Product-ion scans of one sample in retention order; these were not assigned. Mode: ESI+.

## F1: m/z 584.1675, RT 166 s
LARGE: 166.050, 181.049. MEDIUM: 138.055, 167.053, 194.045. SMALL: 110.061, 122.062, 123.046, 127.039, 177.057.

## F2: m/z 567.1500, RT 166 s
LARGE: 166.050, 181.049. MEDIUM: 110.060, 138.055, 167.053, 194.045. SMALL: 122.060, 123.045, 127.039, 199.060.

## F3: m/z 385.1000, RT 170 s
LARGE: 166.050, 195.053. MEDIUM: 167.053. SMALL: 81.034, 85.029, 109.029, 127.039, 178.050, 196.056, 211.042.

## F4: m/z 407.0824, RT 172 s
LARGE: 169.047. MEDIUM: 141.052, 166.052, 185.042, 245.119. SMALL: 123.118, 167.055, 170.052, 177.057, 183.140.

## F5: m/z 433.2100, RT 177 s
LARGE: 155.070, 166.050, 433.209. MEDIUM: 111.044, 156.074, 173.081, 194.045, 196.061, 217.107, 224.059.

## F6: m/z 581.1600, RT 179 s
LARGE: 138.055, 166.050. MEDIUM: 110.060, 167.054, 194.045. SMALL: 122.062, 123.045, 127.041, 139.060, 177.057.

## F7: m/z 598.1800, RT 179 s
LARGE: 166.050. MEDIUM: 138.055, 167.053, 194.048. SMALL: 110.060, 122.061, 127.039, 145.051, 177.056, 195.051.

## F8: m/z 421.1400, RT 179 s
LARGE: 196.060, 224.055. MEDIUM: 181.039, 197.067, 225.063, 242.065, 259.130. SMALL: 153.056, 224.035, 261.112.

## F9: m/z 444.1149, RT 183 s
LARGE: 166.050. MEDIUM: 127.041, 149.049, 165.044, 167.054, 194.048, 208.060, 219.141, 247.137, 265.148.

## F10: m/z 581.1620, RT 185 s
LARGE: 166.050. MEDIUM: 138.055, 167.053, 177.057, 194.045. SMALL: 110.062, 123.045, 127.041, 145.051, 347.101.

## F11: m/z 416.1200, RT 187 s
LARGE: 166.050. MEDIUM: 161.062, 167.053, 194.045, 208.060. SMALL: 95.050, 109.030, 123.045, 165.044, 219.142.

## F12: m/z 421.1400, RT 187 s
LARGE: 196.061, 224.055. MEDIUM: 89.061, 133.088, 181.039, 225.059, 242.065. SMALL: 137.048, 223.135, 259.134.

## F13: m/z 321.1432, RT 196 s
LARGE: 146.982, 221.058, 321.142. MEDIUM: 81.071, 123.117, 143.094, 198.971, 202.110, 203.044. SMALL: 299.061.

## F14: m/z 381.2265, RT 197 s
LARGE: 177.055. MEDIUM: 115.077, 123.119, 145.030, 178.061, 198.971, 337.109. SMALL: 127.040, 216.981, 355.125.

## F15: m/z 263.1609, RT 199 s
LARGE: 158.081. MEDIUM: 81.071, 87.046, 123.118, 172.097. SMALL: 84.961, 86.061, 145.103, 159.086, 202.109.

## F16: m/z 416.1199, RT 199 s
LARGE: 166.050. MEDIUM: 81.071, 123.118, 167.055, 194.048, 202.110, 208.064, 345.194. SMALL: 149.049, 162.023.

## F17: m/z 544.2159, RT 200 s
LARGE: 254.139, 284.149. MEDIUM: 127.041, 169.016, 177.054, 235.124, 266.138, 285.152, 498.212. SMALL: 181.089.

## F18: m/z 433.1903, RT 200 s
LARGE: 155.070, 433.196. MEDIUM: 111.046, 156.076, 166.050, 173.081, 185.042, 217.107, 271.132. SMALL: 389.190.

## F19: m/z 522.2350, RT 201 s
LARGE: 237.076. MEDIUM: 148.052, 149.060, 177.055, 181.086, 191.070, 209.081, 238.079. SMALL: 162.031, 163.075.

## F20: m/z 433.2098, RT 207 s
LARGE: 155.070, 433.208. MEDIUM: 111.044, 156.074, 166.052, 173.081, 217.106. SMALL: 83.051, 123.118, 389.187.

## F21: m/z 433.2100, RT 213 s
LARGE: 155.070, 433.207. MEDIUM: 83.051, 111.044, 156.074, 166.050, 173.081, 217.111, 389.188. SMALL: 331.087.

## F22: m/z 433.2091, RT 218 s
LARGE: 155.070, 433.208. MEDIUM: 83.051, 111.044, 156.074, 166.050, 173.083, 217.107, 389.189. SMALL: 123.118.

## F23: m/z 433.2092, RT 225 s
LARGE: 155.070, 433.208. MEDIUM: 111.046, 156.074, 173.081, 217.111, 389.181. SMALL: 83.051, 123.118, 202.110.

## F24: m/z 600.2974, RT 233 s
LARGE: 453.242. MEDIUM: 168.087, 242.121, 270.103, 282.152, 350.216, 368.232, 384.171, 385.177, 454.245.

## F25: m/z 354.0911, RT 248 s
LARGE: 169.089, 354.090. MEDIUM: 81.071, 109.030, 175.006, 185.004. SMALL: 123.118, 170.096, 202.110, 308.906.

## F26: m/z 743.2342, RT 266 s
LARGE: 147.044, 167.073. MEDIUM: 119.049, 148.050, 181.050, 201.056, 233.085, 261.076, 387.143, 415.139.

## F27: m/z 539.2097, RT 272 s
LARGE: 539.209. SMALL: 87.045, 107.087, 119.087, 123.118, 145.062, 174.118, 315.131, 321.783.

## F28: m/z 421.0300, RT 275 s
LARGE: 421.025. SMALL: 140.028, 156.021, 222.002, 230.086, 253.053, 258.082, 265.055, 281.041, 293.047.

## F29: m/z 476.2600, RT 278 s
LARGE: 133.065, 297.133. MEDIUM: 134.068, 279.122. SMALL: 81.035, 111.046, 129.055, 151.077, 280.131, 298.136.

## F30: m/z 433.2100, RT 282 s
LARGE: 155.070. MEDIUM: 111.044, 156.076, 173.083, 217.107, 389.186, 433.207. SMALL: 83.051, 119.087, 127.077.

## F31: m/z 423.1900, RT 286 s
LARGE: 81.071, 90.978, 195.101, 220.938, 251.129, 324.366. MEDIUM: 180.038, 269.261, 402.126.

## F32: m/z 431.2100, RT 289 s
LARGE: 133.065. MEDIUM: 119.086, 134.068, 155.070. SMALL: 107.086, 111.044, 129.055, 135.081, 151.077, 279.122.

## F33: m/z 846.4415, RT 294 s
LARGE: 119.086. MEDIUM: 120.089, 135.081, 415.212. SMALL: 107.086, 129.055, 136.086, 147.065, 281.138, 416.216.

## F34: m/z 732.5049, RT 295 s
LARGE: 318.300. MEDIUM: 282.279, 300.289, 319.303. SMALL: 95.086, 177.055, 270.279, 283.283, 301.293, 437.193.

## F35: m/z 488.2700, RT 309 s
LARGE: 119.086. MEDIUM: 120.091, 419.177. SMALL: 135.081, 258.283, 401.168, 420.182, 437.187, 442.200, 443.205.

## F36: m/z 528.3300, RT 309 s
LARGE: 441.261, 442.264, 528.330. MEDIUM: 89.060, 133.086, 425.266. SMALL: 258.284, 413.273, 426.275, 469.263.

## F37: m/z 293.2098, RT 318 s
LARGE: 81.070, 95.087, 149.023, 151.112, 179.146, 277.216, 293.209. MEDIUM: 93.070, 121.101, 135.117.

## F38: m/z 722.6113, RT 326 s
LARGE: 236.149, 460.363. MEDIUM: 89.060, 133.086, 144.102, 237.152, 442.353, 461.366, 480.368, 498.379.

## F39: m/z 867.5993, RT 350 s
LARGE: 867.601. MEDIUM: 184.073. SMALL: 86.098, 144.103, 236.149, 474.389, 723.611, 736.608, 737.612, 738.621.

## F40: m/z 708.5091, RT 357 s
LARGE: 439.203, 495.266, 496.269, 551.328, 607.391, 663.453. MEDIUM: 383.141, 552.332, 608.394, 664.457.

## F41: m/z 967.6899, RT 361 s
LARGE: 967.690. SMALL: 81.071, 89.061, 95.087, 176.870, 184.076, 304.303, 306.283, 408.787, 736.624.

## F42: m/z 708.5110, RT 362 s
LARGE: 439.203, 495.266, 496.269, 551.328, 607.391. MEDIUM: 383.140, 552.332, 608.394, 663.453, 664.457.

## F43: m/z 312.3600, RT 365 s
LARGE: 312.362. MEDIUM: 312.329. SMALL: 312.306.

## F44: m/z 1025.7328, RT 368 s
LARGE: 1025.733. SMALL: 81.930, 123.135, 184.076, 283.268, 386.223, 487.216, 588.287, 796.802, 915.754.

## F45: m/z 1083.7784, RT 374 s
LARGE: 1083.773. SMALL: 89.061, 156.102, 184.076, 487.442.

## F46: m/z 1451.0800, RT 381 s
LARGE: 736.532, 737.535. MEDIUM: 738.538. SMALL: 236.153, 320.260, 482.309, 739.553.

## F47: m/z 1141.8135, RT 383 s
LARGE: 1141.817. SMALL: 184.075, 186.828, 263.134, 425.486, 612.190, 842.523, 859.168, 938.029, 1117.505.

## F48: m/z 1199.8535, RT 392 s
LARGE: 1199.860. SMALL: 276.973, 378.221, 457.776.

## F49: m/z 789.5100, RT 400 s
LARGE: 184.073, 789.510. MEDIUM: 86.097, 185.077, 186.078, 511.287, 533.274. SMALL: 87.045, 117.092, 125.001.

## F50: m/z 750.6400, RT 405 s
LARGE: 236.149, 255.232, 283.263, 750.631. MEDIUM: 89.060, 144.102, 256.235, 269.247, 284.267, 488.394.

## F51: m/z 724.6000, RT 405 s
LARGE: 236.149, 262.253, 724.607. MEDIUM: 81.071, 263.256, 460.362, 544.507. SMALL: 461.366, 545.512, 546.523.

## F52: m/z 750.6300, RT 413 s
LARGE: 236.149, 750.624. MEDIUM: 144.104, 237.157, 255.236, 283.268, 470.383, 488.396, 489.406, 498.387.

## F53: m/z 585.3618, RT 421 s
LARGE: 313.180, 345.153. MEDIUM: 312.178, 314.183, 346.155. SMALL: 95.087, 281.252, 295.175, 345.114, 347.156.

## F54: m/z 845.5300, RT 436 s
LARGE: 777.548, 778.551. MEDIUM: 497.307, 521.308, 779.557. SMALL: 81.071, 95.087, 97.030, 184.076, 522.322.

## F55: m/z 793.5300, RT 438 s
LARGE: 146.982, 184.073. MEDIUM: 86.097, 793.520. SMALL: 81.071, 124.082, 125.002, 236.154, 621.494, 736.608.

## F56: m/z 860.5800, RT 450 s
LARGE: 792.596, 793.599. MEDIUM: 794.599. SMALL: 482.317, 814.584.

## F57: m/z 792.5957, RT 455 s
LARGE: 792.596. SMALL: 86.097, 146.982, 184.073, 376.319, 482.309, 483.312, 597.498, 621.483, 630.556.

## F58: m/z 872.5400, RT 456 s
LARGE: 86.097, 146.982, 621.485, 804.549. MEDIUM: 81.071, 184.075, 622.489, 745.482, 805.555. SMALL: 746.481.

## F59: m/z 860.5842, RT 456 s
LARGE: 792.597, 793.600. MEDIUM: 794.598. SMALL: 104.993, 146.983, 184.075, 543.770, 712.345, 736.617, 787.891.

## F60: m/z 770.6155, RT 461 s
LARGE: 262.253. MEDIUM: 184.073, 195.003, 263.256, 280.264, 572.540. SMALL: 94.066, 250.253, 573.543, 590.550.

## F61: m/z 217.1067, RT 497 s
LARGE: 155.070, 194.944, 217.110. MEDIUM: 87.045, 101.061, 111.046, 129.056, 158.083, 173.081, 195.946.

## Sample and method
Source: Zea mays
Acquired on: Q-Exactive
Method: Q-Exactive LC-MS/MS
Health: infected
Data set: 3D-Maize I
MassIVE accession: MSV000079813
